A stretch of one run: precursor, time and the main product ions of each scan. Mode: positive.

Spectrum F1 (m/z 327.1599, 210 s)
strong (>30%): 220.091 125.097 271.170 227.129 112.095 175.076 275.199 131.052 156.116 190.091 250.117 158.089 251.059 312.186 309.173 325.160 264.188 311.076 205.175 263.099 260.070 267.160 281.078 153.069 295.130 325.197 91.102 135.038

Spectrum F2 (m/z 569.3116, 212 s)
strong (>30%): 365.142 567.317 504.707 521.937 297.076 128.071 143.054 126.003 238.113 565.631 551.295 274.820 245.128 457.235 205.061 267.153 406.177 309.197 383.120 249.108 567.787 227.195 283.144 250.102 296.110 249.139 323.137 418.157

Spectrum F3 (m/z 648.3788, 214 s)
strong (>30%): 648.382 271.107 181.052 631.346 426.246 321.054 620.886 249.108 570.807 641.285 351.210 484.151 127.039 359.056 344.783 259.012 365.199 405.222 201.003 309.180 139.964 321.129 603.673 111.048 318.172 199.055 291.086 323.188

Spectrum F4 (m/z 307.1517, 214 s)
strong (>30%): 307.150
medium (5-30%): 223.119 269.056 165.092 305.141 92.960 121.022 117.072 175.153 235.087 265.143 297.110 159.084 195.029 154.971 272.147 74.928 194.124 207.099 206.103 222.094 249.114 97.030 289.142 129.057 225.106 201.020 171.023

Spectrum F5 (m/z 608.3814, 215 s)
strong (>30%): 591.349 605.222 567.051 306.160 431.166 327.134 608.384 186.146 297.107 367.205 348.180 141.106 245.798 365.195 136.073 182.052 267.154 525.234 177.111 309.190 558.326 178.900 578.952 354.233 219.120 275.146 365.169 493.223

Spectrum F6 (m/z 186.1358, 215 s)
strong (>30%): 163.117 145.105 186.132 127.093 147.084 149.099 150.094 169.079 123.119 108.090
medium (5-30%): 147.100 104.955 107.082

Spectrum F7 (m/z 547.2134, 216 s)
strong (>30%): 547.212
medium (5-30%): 455.224 508.982 165.081 453.150 486.071 261.066 146.072 545.329 214.907 465.567 525.157 481.160 338.107 518.301 307.143 393.690 299.830 528.212 181.041 183.036 499.195 184.072 201.040 289.103 520.969 337.098 470.087

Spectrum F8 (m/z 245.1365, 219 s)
strong (>30%): 171.101 227.124 137.095 148.834 125.094 207.096 189.107 97.100 228.129
medium (5-30%): 183.134 172.100 91.049 141.090 169.131 107.084 183.101 143.118 188.090 243.082 201.136 211.134 211.064 123.080 171.135 228.159

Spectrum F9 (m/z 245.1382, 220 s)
strong (>30%): 245.136 171.099 243.127
medium (5-30%): 189.112 223.092 100.919 130.979 135.048 155.107 241.075 107.086 227.048 228.132 125.100 179.142 153.052 191.105 180.116 148.858 225.154 183.125 191.865 75.088 190.121 227.120 198.183 125.135
weak (<5%): 116.977

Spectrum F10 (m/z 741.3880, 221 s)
strong (>30%): 741.383 603.213 722.489 167.072 140.908 737.708 255.046 393.264 267.161 263.002
medium (5-30%): 368.203 680.620 189.096 202.111 249.105 265.114 184.023 392.120 721.424 367.226 571.211 453.281 169.134 181.044 190.064 291.147 601.343 384.180

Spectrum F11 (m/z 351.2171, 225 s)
strong (>30%): 319.088 144.089 190.113 178.998 333.192 291.191 103.918 268.104 333.232 194.132 328.107 111.086 167.110 207.141 331.106 331.175 228.114 184.137 209.108 157.087 349.202 203.133 232.070 281.164 307.149 172.215 249.158 171.109

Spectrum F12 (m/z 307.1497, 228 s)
strong (>30%): 307.151 305.140
medium (5-30%): 275.811 289.208 216.102 166.086 289.151 218.161 118.077 193.121 191.097 283.027 205.107 140.946 254.867 190.157 240.115 155.004 221.111 273.196 305.088 121.028 259.095 233.150

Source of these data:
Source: Homo sapiens
Instrument: maXis
Run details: extract: ethanol-water (1:1); clinical group: healthy; material: skin swab; method: electrospray ionization (positive), C18 reverse phase, maXis Impact
Dataset: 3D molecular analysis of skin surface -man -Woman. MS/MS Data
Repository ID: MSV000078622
